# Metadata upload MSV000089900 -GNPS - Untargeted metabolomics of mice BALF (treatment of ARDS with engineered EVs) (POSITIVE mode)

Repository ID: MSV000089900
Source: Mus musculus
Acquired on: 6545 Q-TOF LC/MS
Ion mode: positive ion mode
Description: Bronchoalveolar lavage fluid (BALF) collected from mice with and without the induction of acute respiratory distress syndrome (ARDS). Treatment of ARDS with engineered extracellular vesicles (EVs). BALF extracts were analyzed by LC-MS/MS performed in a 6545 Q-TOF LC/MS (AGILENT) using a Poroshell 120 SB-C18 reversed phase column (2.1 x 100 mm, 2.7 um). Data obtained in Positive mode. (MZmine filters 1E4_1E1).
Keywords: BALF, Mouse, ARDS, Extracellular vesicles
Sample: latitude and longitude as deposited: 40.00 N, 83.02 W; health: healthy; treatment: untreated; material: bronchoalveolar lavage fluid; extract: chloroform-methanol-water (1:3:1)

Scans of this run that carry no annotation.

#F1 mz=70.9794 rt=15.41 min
strong (>30%): 70.9798
medium (5-30%): 53.0367 56.0214

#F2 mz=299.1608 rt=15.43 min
strong (>30%): 57.0707 60.0783 84.9568 97.0991 107.0826 111.1137 119.0818 142.1249 151.0748 156.0737 170.1522 221.0854 239.1432 249.1739 262.8916 267.1403 267.1782 267.1929 274.1988 283.0482
medium (5-30%): 142.1502 147.0534 183.0886 184.1250 223.1671 230.9706 262.9438 299.1625

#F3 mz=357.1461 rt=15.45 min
strong (>30%): 357.1451
medium (5-30%): 97.0658 97.0980 123.1153 137.1322 181.0212 294.1944 307.1558 312.0562 328.7961
weak (<5%): 69.0328 121.0659 154.9660 205.0197 239.2350 248.9123 254.2498 262.8441 265.2537 270.9964 276.2022 285.0510 293.1727 293.2305 307.2361 308.0178 325.0913 339.8611

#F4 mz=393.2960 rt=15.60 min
strong (>30%): 393.2961
medium (5-30%): 58.0620 80.0513 103.0411 133.0869 151.0247 155.0090 195.1208 214.9132 231.1478 264.9661 266.8182 281.1705 322.9384 349.2663 357.1029 361.2648 375.1362
weak (<5%): 100.1099 109.1000 287.1302 315.1238 322.2520 329.2387 332.2789 346.9715 347.1452 375.0044

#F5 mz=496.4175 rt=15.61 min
strong (>30%): 496.4190
weak (<5%): 86.0970 184.0690 244.1025 247.1299 281.6935 283.1725 310.2292 336.6669 434.3448 464.8607 465.0935 465.1901 478.8550

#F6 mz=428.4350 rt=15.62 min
strong (>30%): 428.4345
medium (5-30%): 85.0470 396.4069
weak (<5%): 58.0632 117.1038 186.0683 228.1919 339.3413 340.3419 369.2434 369.3764 378.9009 378.9934 385.3029 393.2988 395.8342 396.0189 396.2003 396.3673 396.7178 397.1275 397.1690 397.2162 397.2671 397.9164 410.3434 411.1855

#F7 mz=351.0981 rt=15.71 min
strong (>30%): 83.0092 152.0980 171.0945 176.0619 209.0725 240.8815 249.0544 275.2404 286.9997 301.1935 305.1714 320.1653 331.0533 333.2017 351.0935
medium (5-30%): 69.0674 86.1002 90.0626 189.0709 214.9127 223.0804 227.8954 240.8380 287.1551 320.0082 331.1078
weak (<5%): 249.1161

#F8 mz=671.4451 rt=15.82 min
strong (>30%): 393.2959 671.4470
medium (5-30%): 301.1375 392.3141 643.1614 654.0622
weak (<5%): 302.1435 389.7374 393.1817 393.4353 393.6857 394.9872 395.1779 454.5341 481.3243 533.3348 591.0005 636.9662 639.0551 639.2330 640.0570 653.0939 653.3508

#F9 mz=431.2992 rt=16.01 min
strong (>30%): 431.2970
medium (5-30%): 399.2005
weak (<5%): 367.1239 386.0957 386.1809 387.3330 398.9912 399.0409 399.1450 399.9237 400.2076 400.3251 400.9544 405.9275 413.1645 413.2157 413.2618 415.2062

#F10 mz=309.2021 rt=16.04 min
strong (>30%): 309.2026
weak (<5%): 240.9890 244.8499 276.0008 276.9558 276.9810 277.0881 277.2275 277.9441 291.1920 291.2602 292.2304 292.2541 294.0216

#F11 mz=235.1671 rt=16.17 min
strong (>30%): 179.1088 217.1962 235.1682
medium (5-30%): 57.0729 78.9993 105.0317 106.0621 107.0840 161.0942 170.9071 186.1837 203.1242 217.9970 220.9489
weak (<5%): 105.0651 161.1294

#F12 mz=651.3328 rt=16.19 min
strong (>30%): 184.0721 651.3312
medium (5-30%): 185.0767
weak (<5%): 58.0642 71.0718 87.1000 100.1190 109.0962 126.0004 144.0779 242.2838 287.1335 303.2111 312.3175 314.1383 339.1938 345.0364 451.3885 505.3229 568.3307 573.0939 591.3809 605.3923 613.2745 635.3960

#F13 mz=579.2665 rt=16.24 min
strong (>30%): 195.0020 579.2669
medium (5-30%): 115.0349 133.1023 176.9928 208.1671 269.0410 419.2531 425.2630 487.2163 561.2584
weak (<5%): 86.0938 95.0822 119.0862 177.1335 226.1754 240.9193 304.9622 305.2079 320.1906 351.2154 402.3093 407.2502 423.2969 439.2618 463.0829 478.3210 495.2515

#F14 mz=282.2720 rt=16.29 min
strong (>30%): 57.0711 264.2383 265.2499
medium (5-30%): 67.0516 99.0836 125.1305 129.0881 139.1441 142.0934 172.1431 184.1758 220.9991 265.2159
weak (<5%): 184.0687 195.1722 247.2736 249.9284

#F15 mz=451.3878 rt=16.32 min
strong (>30%): 451.3873
weak (<5%): 83.0578 268.2619 283.1810 291.2025 355.1240 371.0636 393.2575 410.1326 418.8696 419.1571 419.3383 420.1258

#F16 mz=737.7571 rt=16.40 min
strong (>30%): 313.3196 425.4443
medium (5-30%): 426.4460
weak (<5%): 57.0685 111.0422 214.2528 313.2158 313.2364 314.3192 397.4181 413.2660 597.4792

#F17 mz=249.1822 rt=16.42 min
strong (>30%): 69.0675 84.9605 91.0539 98.9829 102.0950 109.0991 249.1818
medium (5-30%): 84.9757 90.9753 100.9705 116.9622
weak (<5%): 85.0105

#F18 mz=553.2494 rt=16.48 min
strong (>30%): 198.9733 461.1997 553.2494
medium (5-30%): 97.0670 104.1030 130.1599 196.9748 216.9880 271.0130 337.2721 395.3480 493.4149
weak (<5%): 60.0784 89.0600 111.1116 202.2125 223.0598 252.9995 291.0172 338.2713 365.1541 421.2644 433.1699 462.1985 495.3534 521.1774 521.3820 533.2394

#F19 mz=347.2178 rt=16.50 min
strong (>30%): 116.0519
medium (5-30%): 77.0061 85.1003 88.0210 172.1138 220.1322 303.6953 340.1628
weak (<5%): 69.0682 104.0687 135.0235 157.0453 199.1402 232.9037 299.3091 301.2009 315.0313 315.1790 347.2156

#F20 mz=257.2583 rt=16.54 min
strong (>30%): 257.2565
medium (5-30%): 156.0226 179.0999 226.1852
weak (<5%): 95.0811 197.8503 225.1860 230.2465

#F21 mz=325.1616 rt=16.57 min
strong (>30%): 97.1010 130.1573 143.1077 167.1093 215.9844 228.9084 246.9889 256.9594 293.2414 325.1631
medium (5-30%): 80.9462 84.9560 205.9074 293.0944

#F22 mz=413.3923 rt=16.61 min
strong (>30%): 186.2219 311.3124 395.3950 413.3896
medium (5-30%): 71.0835 82.0731 85.1025 87.0243 116.0515 130.1580 172.1126 184.2066 211.1318 283.2774 310.3107 317.1687 324.3246 332.9569 396.3577
weak (<5%): 149.0956 153.1594 160.0734 187.2238 319.2962 363.2740 368.1388 396.3979 409.1870

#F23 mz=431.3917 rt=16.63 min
strong (>30%): 312.2965 431.3916
medium (5-30%): 110.1047 311.2921 353.1561
weak (<5%): 71.0860 87.0451 98.1036 99.1165 101.0505 158.9621 199.1514 283.2769 303.1049 340.3452 365.1749 399.3806

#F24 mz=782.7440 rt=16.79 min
strong (>30%): 358.3059 447.4259
medium (5-30%): 359.3081 448.4275
weak (<5%): 283.1615 322.1483 398.1603 447.5098 458.2192 523.2717 586.7213

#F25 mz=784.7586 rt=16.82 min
strong (>30%): 447.4258
medium (5-30%): 360.3213 448.4279
weak (<5%): 359.3063 361.3203 771.8569

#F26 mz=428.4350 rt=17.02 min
strong (>30%): 428.4366
medium (5-30%): 360.3220 396.4099
weak (<5%): 59.0695 71.0872 90.9761 151.1431 183.2061 242.9698 260.1627 339.3417 340.3441 361.3228 362.0389 396.2836 397.1678 400.3958 411.1752

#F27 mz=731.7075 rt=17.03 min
strong (>30%): 184.0726 185.0760 307.2706 447.4252
medium (5-30%): 133.0804 140.1416 393.3717 393.8810
weak (<5%): 89.0601 97.1009 163.1078 186.0746 186.1788 280.7488 307.1378 307.2027 392.3684 395.4041 422.1631 450.2922 562.0497 562.5504 563.0338 563.4203 671.4167 684.7983 718.6435

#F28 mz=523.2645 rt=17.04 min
strong (>30%): 523.2642
weak (<5%): 124.9991 133.0841 184.0724 476.8150 491.2774

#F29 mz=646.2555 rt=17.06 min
strong (>30%): 307.2692 308.2752 646.2562
medium (5-30%): 58.0726 75.0399 80.9463 89.0608 103.0742 104.0786 141.0865 165.1064 202.9308 211.0880 262.0766 265.2498 309.1993 309.2358 309.2719 338.3367 360.3146 483.3599 484.3664 485.3742 555.1576 582.2306 583.2495 594.2491 613.4368

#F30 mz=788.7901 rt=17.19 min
strong (>30%): 451.4596
medium (5-30%): 158.1869 184.0728 268.2984 447.4261 452.4621
weak (<5%): 85.0985 107.0480 171.0979 186.2198 201.1922 360.3217 364.3307 425.4435 448.4374 450.3672 451.3923 452.3697 761.2943 771.3367

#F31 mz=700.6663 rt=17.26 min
strong (>30%): 184.0718 363.3329
medium (5-30%): 146.9799 360.3253 364.3349
weak (<5%): 60.0802 86.0966 264.2662 265.2686 363.4392 517.4181 641.4128

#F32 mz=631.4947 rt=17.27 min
strong (>30%): 470.3539 483.3665 484.3686
medium (5-30%): 57.0695 83.0463 113.0938 127.1110 363.3370 469.3503 485.3723 534.3746
weak (<5%): 58.0698 110.1021 128.1155 206.1517 261.1064 291.2297 338.8964 343.1289 371.2705 372.2813 427.0418 447.4233 474.2820 484.2784 535.3531 615.3315

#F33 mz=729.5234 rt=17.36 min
strong (>30%): 729.5209
medium (5-30%): 184.0738
weak (<5%): 185.0763 263.1762 301.2140 363.3275 386.2683 623.0798 697.3226 710.9474

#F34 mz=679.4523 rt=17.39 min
strong (>30%): 184.0729
medium (5-30%): 185.0768 342.3537
weak (<5%): 57.0691 71.0832 86.0934 98.9844 104.1079 105.1084 184.2026 186.0717 197.2053 199.1578 289.9078 336.1321 341.3494 401.2310

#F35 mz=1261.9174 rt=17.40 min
strong (>30%): 635.4469 649.4611
medium (5-30%): 636.4474 650.4655
weak (<5%): 534.3071 1188.8184

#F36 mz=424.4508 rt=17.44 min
strong (>30%): 424.4508
medium (5-30%): 407.3326
weak (<5%): 57.0685 60.0809 83.0591 169.1958 203.1076 239.1473 281.2162 393.0037 406.2083 408.3350

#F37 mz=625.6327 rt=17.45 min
strong (>30%): 285.2884 341.3510
medium (5-30%): 71.0863 74.0962 342.3561
weak (<5%): 73.0482 87.0431 99.1149 110.0968 133.0868 135.0824 158.1901 186.2199 289.1461 341.0076 469.3444 502.3214 512.9427 580.2523 593.3523

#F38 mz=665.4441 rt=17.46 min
strong (>30%): 57.0672 205.1439 281.2292 372.1558 411.1835 496.2636 498.3828 499.3871 520.3620 552.3146 553.3407 652.2759
medium (5-30%): 147.0992 189.1580 309.1988 325.2731 363.3342 371.1594 381.3307 441.2086 451.3038 462.2206 475.3647 497.2671 515.2883 559.0375 608.3776 609.4067

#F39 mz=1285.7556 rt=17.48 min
strong (>30%): 649.4623
medium (5-30%): 650.4657 659.2845

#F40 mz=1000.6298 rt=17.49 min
strong (>30%): 659.2842 660.2878
medium (5-30%): 363.3344 364.3350
weak (<5%): 564.3171 661.2900

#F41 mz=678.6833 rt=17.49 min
strong (>30%): 341.3516 678.6830
weak (<5%): 184.0720 342.3507

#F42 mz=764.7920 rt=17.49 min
strong (>30%): 341.3516 764.7886
medium (5-30%): 425.4446
weak (<5%): 130.1598 324.3449 342.3542 354.0020 423.4254 426.1993 427.1540 594.3980 630.9675 650.4724 746.2418 754.7620

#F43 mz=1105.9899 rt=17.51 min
strong (>30%): 425.3039 765.6460
medium (5-30%): 766.6520
weak (<5%): 363.3262

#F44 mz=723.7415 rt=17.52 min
strong (>30%): 341.3506 383.3985
medium (5-30%): 57.0706 60.0793 85.0981 96.9201 186.2200 342.3514 383.1604
weak (<5%): 168.1041 196.1321 346.8472 382.3642 540.4813 541.4355 582.5027 664.4662 665.4581

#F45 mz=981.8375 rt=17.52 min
strong (>30%): 341.3513 981.8390
weak (<5%): 341.4160 342.3604

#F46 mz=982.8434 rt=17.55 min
strong (>30%): 341.3519 342.3551
medium (5-30%): 130.1581 357.1483 643.2902
weak (<5%): 57.0686 186.2225 363.3334 649.4672

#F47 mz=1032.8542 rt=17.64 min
strong (>30%): 663.4759 664.4818
medium (5-30%): 369.3820 370.3875 391.3656 665.4823
weak (<5%): 392.3727 649.4637 650.4734 662.0837 664.5652

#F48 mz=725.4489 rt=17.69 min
strong (>30%): 57.0694 497.3808 725.4460
medium (5-30%): 498.3886 663.3039
weak (<5%): 55.0534 86.0969 99.1145 197.1514 267.1631 271.1547 357.3294 369.3748 371.2737 483.3780 553.3319 599.3297 666.4808 679.4255

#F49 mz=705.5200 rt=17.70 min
strong (>30%): 184.0723
medium (5-30%): 57.0690 99.1175 185.0755 497.3790 705.5187
weak (<5%): 71.0723 83.0824 86.0955 127.1096 319.1944 371.2777 415.2544 433.2473 502.3278 671.0252 673.4637

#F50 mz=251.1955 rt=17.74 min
strong (>30%): 107.0675 149.0977 205.1746 223.1539
medium (5-30%): 109.0855 205.2066 206.1788 221.1265

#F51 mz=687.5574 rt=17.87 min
strong (>30%): 60.0805
medium (5-30%): 225.1613 277.1409 342.0114 384.2447 403.8676 415.2652 504.3423 523.3293 561.3242
weak (<5%): 687.5472
